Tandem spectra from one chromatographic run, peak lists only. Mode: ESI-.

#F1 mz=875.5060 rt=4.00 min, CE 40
+++ (> 30 %): 255.232 301.809 793.502
++ (10–30 %): 301.767 327.233 253.221 381.735 124.941

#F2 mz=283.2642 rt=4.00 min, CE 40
+++ (> 30 %): 283.264
+ (≤ 10 %): 283.190

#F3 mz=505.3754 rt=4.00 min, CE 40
+++ (> 30 %): 59.013
+ (≤ 10 %): 301.783 445.355 220.976 241.120

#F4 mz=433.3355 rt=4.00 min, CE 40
+++ (> 30 %): 59.012
++ (10–30 %): 198.904 189.461 52.314 164.926

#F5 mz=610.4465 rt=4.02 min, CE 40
+++ (> 30 %): 550.425 78.958
++ (10–30 %): 168.042 301.806

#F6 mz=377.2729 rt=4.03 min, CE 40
+++ (> 30 %): 301.793
++ (10–30 %): 166.859 107.033 309.819

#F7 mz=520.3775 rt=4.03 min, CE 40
+++ (> 30 %): 520.376 78.958
++ (10–30 %): 196.037 323.331 140.011
+ (≤ 10 %): 301.778 111.035 210.082 64.038 88.949

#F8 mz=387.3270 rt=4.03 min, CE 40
+++ (> 30 %): 387.327
+ (≤ 10 %): 59.013 301.780 133.978 99.987

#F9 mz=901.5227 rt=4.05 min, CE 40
+++ (> 30 %): 281.249 819.519 327.233
++ (10–30 %): 301.801 283.242
+ (≤ 10 %): 86.026 301.766 209.759 179.213 63.068

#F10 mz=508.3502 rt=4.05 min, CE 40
+++ (> 30 %): 61.987 59.013
++ (10–30 %): 209.127 209.185 434.126 80.081 209.209

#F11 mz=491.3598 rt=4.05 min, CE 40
+++ (> 30 %): 301.804
++ (10–30 %): 63.581 182.974 152.134 133.651 71.788

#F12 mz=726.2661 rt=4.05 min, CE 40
+++ (> 30 %): 284.259
++ (10–30 %): 301.773 301.814 371.218 669.423 459.996 380.241 68.995 194.877 474.022

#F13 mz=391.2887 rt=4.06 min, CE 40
+++ (> 30 %): 59.013
+ (≤ 10 %): 301.801 226.381 121.314 352.782 76.551 53.469 76.531

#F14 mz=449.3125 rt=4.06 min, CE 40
+++ (> 30 %): 301.805
++ (10–30 %): 171.089 393.851 59.552 155.205 72.669 116.712 70.171 50.873 50.839

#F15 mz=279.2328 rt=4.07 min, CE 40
+++ (> 30 %): 279.233
+ (≤ 10 %): 50.515

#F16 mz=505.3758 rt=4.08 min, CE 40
+++ (> 30 %): 59.013
+ (≤ 10 %): 445.353 301.796 331.269 184.957 252.318 264.309

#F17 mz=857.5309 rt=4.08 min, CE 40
+++ (> 30 %): 319.264 857.521 327.232 78.958 279.232
++ (10–30 %): 301.788 152.995 96.969 770.091 135.943

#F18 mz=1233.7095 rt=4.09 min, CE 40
+++ (> 30 %): 1151.708 301.803 1173.695
++ (10–30 %): 87.008 312.069 301.761 168.027 290.089 143.869

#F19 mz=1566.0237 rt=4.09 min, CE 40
+++ (> 30 %): 281.249 819.520 745.505 253.217
++ (10–30 %): 327.233
+ (≤ 10 %): 152.995 362.548 133.885 120.216

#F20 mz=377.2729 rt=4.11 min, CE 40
+++ (> 30 %): 301.806 215.686 213.850 86.327 53.520 58.660 241.978

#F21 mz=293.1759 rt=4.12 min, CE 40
+++ (> 30 %): 221.154 236.105 220.146 293.177 193.159
++ (10–30 %): 192.115 136.088 249.185 96.959
+ (≤ 10 %): 236.081

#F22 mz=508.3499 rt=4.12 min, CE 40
+++ (> 30 %): 61.987
++ (10–30 %): 301.801 59.013 68.908 292.916

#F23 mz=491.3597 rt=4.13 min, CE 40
+++ (> 30 %): 301.800
++ (10–30 %): 256.981 96.654 54.019 86.613 344.605 74.558

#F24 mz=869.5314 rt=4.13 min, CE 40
+++ (> 30 %): 329.250 301.791 869.523
++ (10–30 %): 78.958 61.987 285.259 708.506 441.438 149.013 193.169

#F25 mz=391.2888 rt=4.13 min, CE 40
+++ (> 30 %): 59.013
+ (≤ 10 %): 301.773 301.813 331.267 184.966

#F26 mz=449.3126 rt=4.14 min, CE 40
+++ (> 30 %): 301.776 301.818
++ (10–30 %): 94.910 89.096

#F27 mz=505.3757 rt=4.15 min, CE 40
+++ (> 30 %): 59.013
+ (≤ 10 %): 445.354 301.788 459.332 57.921 90.998

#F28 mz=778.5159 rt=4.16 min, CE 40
+++ (> 30 %): 778.520 96.959 301.794 78.958
++ (10–30 %): 704.542 544.206 364.683 699.912 283.110 274.851

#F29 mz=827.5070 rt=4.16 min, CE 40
+++ (> 30 %): 281.249 253.218 301.798 745.509
++ (10–30 %): 248.210 784.940 372.009 288.057 326.193 304.043

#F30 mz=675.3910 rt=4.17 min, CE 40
+++ (> 30 %): 61.987
+ (≤ 10 %): 301.798 394.716 599.963 434.030 285.153 402.688 64.041 50.931

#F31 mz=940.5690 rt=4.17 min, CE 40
+++ (> 30 %): 940.572 96.959
++ (10–30 %): 301.773 301.814 858.537 750.365
+ (≤ 10 %): 732.193 232.939

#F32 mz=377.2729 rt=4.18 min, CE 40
+++ (> 30 %): 301.778 215.356 91.549 63.102 214.143 51.835 134.005

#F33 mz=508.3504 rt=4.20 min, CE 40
+++ (> 30 %): 61.987 59.013 301.798
++ (10–30 %): 277.074 108.130

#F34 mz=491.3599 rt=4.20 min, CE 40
+++ (> 30 %): 301.772 301.813 401.832 114.955

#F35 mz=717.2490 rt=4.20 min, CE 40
+++ (> 30 %): 61.987
++ (10–30 %): 301.797
+ (≤ 10 %): 590.271 610.855 558.599 69.922 494.301 54.901

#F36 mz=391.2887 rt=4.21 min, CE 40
+++ (> 30 %): 59.013
+ (≤ 10 %): 301.809 331.267 236.869

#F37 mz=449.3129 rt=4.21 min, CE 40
+++ (> 30 %): 401.316 59.370 86.587 68.343 301.802 286.673

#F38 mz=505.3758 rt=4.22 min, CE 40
+++ (> 30 %): 59.013
+ (≤ 10 %): 445.352 301.780 331.267 81.952 399.186 216.234

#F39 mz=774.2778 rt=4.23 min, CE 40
+++ (> 30 %): 339.327 664.310
++ (10–30 %): 301.791 281.245 282.251 280.236
+ (≤ 10 %): 339.370 283.257 311.975 423.492

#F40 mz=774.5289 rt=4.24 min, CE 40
+++ (> 30 %): 339.327 664.310
++ (10–30 %): 311.974 282.252 281.244 280.236
+ (≤ 10 %): 774.529 279.233 283.255 301.787

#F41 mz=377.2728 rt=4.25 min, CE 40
+++ (> 30 %): 301.776 301.818 305.228 158.800 368.691 112.007

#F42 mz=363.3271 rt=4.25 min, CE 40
+++ (> 30 %): 363.327
+ (≤ 10 %): 301.787 213.748 80.928

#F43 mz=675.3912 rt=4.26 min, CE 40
+++ (> 30 %): 61.987
++ (10–30 %): 301.784
+ (≤ 10 %): 553.887 174.698

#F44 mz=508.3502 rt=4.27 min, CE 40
+++ (> 30 %): 61.987 59.013 301.801
++ (10–30 %): 324.221 134.173 56.057

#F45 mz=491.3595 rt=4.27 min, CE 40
+++ (> 30 %): 301.785 194.923 210.171 341.113
++ (10–30 %): 389.338 189.812

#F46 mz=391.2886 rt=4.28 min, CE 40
+++ (> 30 %): 59.013
+ (≤ 10 %): 301.812 301.771 226.054 244.179

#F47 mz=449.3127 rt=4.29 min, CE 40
+++ (> 30 %): 301.809 301.768 114.867 258.951 351.915
++ (10–30 %): 52.951

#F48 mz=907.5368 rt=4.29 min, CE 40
+++ (> 30 %): 907.540 78.958 281.248 241.013
++ (10–30 %): 152.995 650.553 96.969 417.249 800.193 116.942

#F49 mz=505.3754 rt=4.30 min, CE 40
+++ (> 30 %): 59.013
+ (≤ 10 %): 445.354 301.811 331.266 301.771 50.948 63.997 86.024 113.873

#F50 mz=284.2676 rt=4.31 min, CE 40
+++ (> 30 %): 284.267
+ (≤ 10 %): 238.996 96.099 74.059

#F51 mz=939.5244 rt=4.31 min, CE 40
+++ (> 30 %): 857.519 78.958 255.234
++ (10–30 %): 301.793 241.013 449.709 485.839 202.904 538.550 145.928

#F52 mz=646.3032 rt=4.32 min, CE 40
+++ (> 30 %): 112.985 68.994
++ (10–30 %): 400.433 481.680 227.752 536.937 459.175

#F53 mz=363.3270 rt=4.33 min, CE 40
+++ (> 30 %): 363.327
++ (10–30 %): 301.800
+ (≤ 10 %): 244.193 80.922

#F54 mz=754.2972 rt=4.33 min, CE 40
+++ (> 30 %): 112.984 68.995 118.991
++ (10–30 %): 152.995 78.958 301.795 255.235 162.982 210.121
+ (≤ 10 %): 636.502

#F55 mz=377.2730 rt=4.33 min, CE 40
+++ (> 30 %): 301.811 301.768 279.394 236.318 141.430 92.523 99.992 55.321 77.837 148.270

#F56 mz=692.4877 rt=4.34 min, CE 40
+++ (> 30 %): 393.374 618.453
++ (10–30 %): 78.958 301.792 59.013 172.178 302.011 136.946 180.831

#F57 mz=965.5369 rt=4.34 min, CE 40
+++ (> 30 %): 883.539 78.958 281.248
++ (10–30 %): 241.012 301.790 303.233 948.432

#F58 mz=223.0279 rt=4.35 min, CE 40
+++ (> 30 %): 223.028
++ (10–30 %): 74.990
+ (≤ 10 %): 149.009 93.000 206.997 171.174 59.929

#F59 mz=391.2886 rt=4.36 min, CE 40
+++ (> 30 %): 59.013
++ (10–30 %): 301.794
+ (≤ 10 %): 301.759 160.072 118.135

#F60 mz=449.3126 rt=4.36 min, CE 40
+++ (> 30 %): 301.784
++ (10–30 %): 307.002 234.072 85.929 53.061

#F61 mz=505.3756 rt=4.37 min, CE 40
+++ (> 30 %): 59.013
+ (≤ 10 %): 445.353 331.267 301.777 236.958 301.808 81.964 458.674

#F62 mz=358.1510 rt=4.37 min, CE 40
+++ (> 30 %): 59.012 184.043 298.130
++ (10–30 %): 301.811 60.974 90.045 210.871 111.869

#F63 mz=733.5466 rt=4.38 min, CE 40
+++ (> 30 %): 78.958 659.513 646.454 152.995
++ (10–30 %): 255.233 256.236 168.042 392.229 391.225
+ (≤ 10 %): 253.218

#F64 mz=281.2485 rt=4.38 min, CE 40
+++ (> 30 %): 281.249
+ (≤ 10 %): 79.970

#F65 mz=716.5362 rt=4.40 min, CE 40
+++ (> 30 %): 78.958 659.514
++ (10–30 %): 301.781 168.042
+ (≤ 10 %): 273.208

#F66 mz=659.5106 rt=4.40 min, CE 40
+++ (> 30 %): 78.958 659.514
++ (10–30 %): 168.042
+ (≤ 10 %): 301.787 96.968 86.025 270.707 429.424 74.973 479.261

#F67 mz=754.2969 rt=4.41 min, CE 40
+++ (> 30 %): 118.991 162.982
++ (10–30 %): 301.787 312.291
+ (≤ 10 %): 168.989 78.958 212.980 432.299 142.993 59.034

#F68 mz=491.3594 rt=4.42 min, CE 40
+++ (> 30 %): 301.802 207.061 469.302 200.878 377.454 141.944

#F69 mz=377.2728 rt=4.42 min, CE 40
+++ (> 30 %): 301.797
++ (10–30 %): 229.081 146.099 112.134

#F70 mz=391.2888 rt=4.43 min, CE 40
+++ (> 30 %): 59.013
++ (10–30 %): 301.782
+ (≤ 10 %): 305.179 94.855 53.912

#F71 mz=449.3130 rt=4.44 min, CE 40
+++ (> 30 %): 301.791
++ (10–30 %): 364.241 157.084 148.962

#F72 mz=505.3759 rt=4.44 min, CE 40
+++ (> 30 %): 59.013
+ (≤ 10 %): 445.354 301.803 331.267 440.724

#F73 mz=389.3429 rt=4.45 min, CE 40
+++ (> 30 %): 389.343
++ (10–30 %): 59.013
+ (≤ 10 %): 301.792 50.928 78.891

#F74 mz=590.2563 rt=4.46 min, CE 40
+++ (> 30 %): 283.265
++ (10–30 %): 105.996 393.373 301.788 399.079 283.840 527.092 590.255 462.026
+ (≤ 10 %): 111.140

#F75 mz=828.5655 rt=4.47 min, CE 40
+++ (> 30 %): 241.217 828.571 78.958 288.292 241.012
++ (10–30 %): 96.969 301.789 766.575 405.751 92.030

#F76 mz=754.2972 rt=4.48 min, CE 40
+++ (> 30 %): 168.989 312.291
++ (10–30 %): 301.808 212.979
+ (≤ 10 %): 78.958 152.995 53.908 264.962 108.947 89.890

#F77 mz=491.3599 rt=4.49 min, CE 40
+++ (> 30 %): 301.808 86.025
++ (10–30 %): 76.024 310.888 59.942 92.045 360.034

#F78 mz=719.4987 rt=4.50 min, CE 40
+++ (> 30 %): 227.202 662.476 78.958 253.217 659.510
++ (10–30 %): 719.489 255.233 152.995 301.784 496.667

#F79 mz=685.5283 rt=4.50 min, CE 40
+++ (> 30 %): 78.958 685.530
++ (10–30 %): 168.042
+ (≤ 10 %): 301.790 96.969 234.001 460.997 197.840 517.815 55.020

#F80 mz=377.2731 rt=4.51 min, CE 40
+++ (> 30 %): 301.806 197.606 212.757 73.723 199.502

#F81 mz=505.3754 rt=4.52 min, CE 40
+++ (> 30 %): 59.013
+ (≤ 10 %): 445.352 301.812 301.771 331.267 313.257 316.777 295.249 217.015 135.053

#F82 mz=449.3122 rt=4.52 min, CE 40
+++ (> 30 %): 301.793 408.159 359.292 230.861 192.218 83.107 155.822

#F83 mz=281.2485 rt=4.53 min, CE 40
+++ (> 30 %): 281.249

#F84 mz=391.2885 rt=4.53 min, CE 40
+++ (> 30 %): 59.013
+ (≤ 10 %): 301.777 167.120 104.126

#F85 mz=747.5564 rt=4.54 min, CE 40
+++ (> 30 %): 281.249 255.233
++ (10–30 %): 78.958
+ (≤ 10 %): 152.994 687.538 253.217 283.264 301.772 168.043 301.814

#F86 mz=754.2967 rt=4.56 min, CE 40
+++ (> 30 %): 312.291
+ (≤ 10 %): 218.987 301.812 312.333 125.001 152.995 114.999 155.012 126.095 94.947

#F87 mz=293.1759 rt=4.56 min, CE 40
+++ (> 30 %): 221.154 236.105 193.159 220.147 293.177 136.088
++ (10–30 %): 192.115 249.184 96.959 71.013

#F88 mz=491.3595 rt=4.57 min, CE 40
+++ (> 30 %): 301.809 301.769 110.076 252.886 252.855 145.079 59.012 141.949

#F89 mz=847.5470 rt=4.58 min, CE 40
+++ (> 30 %): 309.280 847.543 327.233 301.797 78.958 281.248
++ (10–30 %): 241.012 152.995 267.232 283.244

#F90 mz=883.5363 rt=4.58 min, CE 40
+++ (> 30 %): 883.539 78.958 283.264
++ (10–30 %): 152.995 714.591 376.969 241.013 682.864 237.194

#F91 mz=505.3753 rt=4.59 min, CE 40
+++ (> 30 %): 59.013
+ (≤ 10 %): 301.796 445.353 331.264 304.893 56.011 121.101 374.380 60.974

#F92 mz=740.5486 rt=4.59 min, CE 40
+++ (> 30 %): 288.293 740.548 241.217
++ (10–30 %): 78.958 152.995 301.780
+ (≤ 10 %): 377.211 723.205 469.262 376.038

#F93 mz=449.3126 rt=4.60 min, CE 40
+++ (> 30 %): 301.776 330.085 70.421

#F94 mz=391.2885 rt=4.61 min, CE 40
+++ (> 30 %): 59.013
++ (10–30 %): 301.797
+ (≤ 10 %): 180.024 132.006 348.749

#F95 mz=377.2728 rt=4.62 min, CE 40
+++ (> 30 %): 209.793 59.965 202.131

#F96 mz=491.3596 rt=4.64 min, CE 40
+++ (> 30 %): 301.805 251.180 131.920
++ (10–30 %): 124.070 168.068 54.033 59.952

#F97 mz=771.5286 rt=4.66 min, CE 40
+++ (> 30 %): 253.217 281.248 714.510
++ (10–30 %): 78.958 771.529 279.232 301.804 130.941 592.706 300.103

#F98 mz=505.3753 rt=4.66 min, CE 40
+++ (> 30 %): 59.013
+ (≤ 10 %): 445.354 301.803 331.264 362.903 397.664 51.967 77.022

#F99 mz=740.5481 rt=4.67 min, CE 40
+++ (> 30 %): 288.292 740.546 241.217
++ (10–30 %): 78.958 301.810 152.994 301.769
+ (≤ 10 %): 572.291 167.054 411.148

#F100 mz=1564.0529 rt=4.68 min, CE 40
+++ (> 30 %): 860.538 859.534
++ (10–30 %): 255.233 283.266 241.012 152.994 305.249 277.218
+ (≤ 10 %): 223.002 301.792

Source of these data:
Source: Homo sapiens
Instrument: Thermo Q Exactive HF hybrid Orbitrap
This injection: treatment: mock infection (DMEM only); material: A549 cells; time: 4 days; strain: A549
Study: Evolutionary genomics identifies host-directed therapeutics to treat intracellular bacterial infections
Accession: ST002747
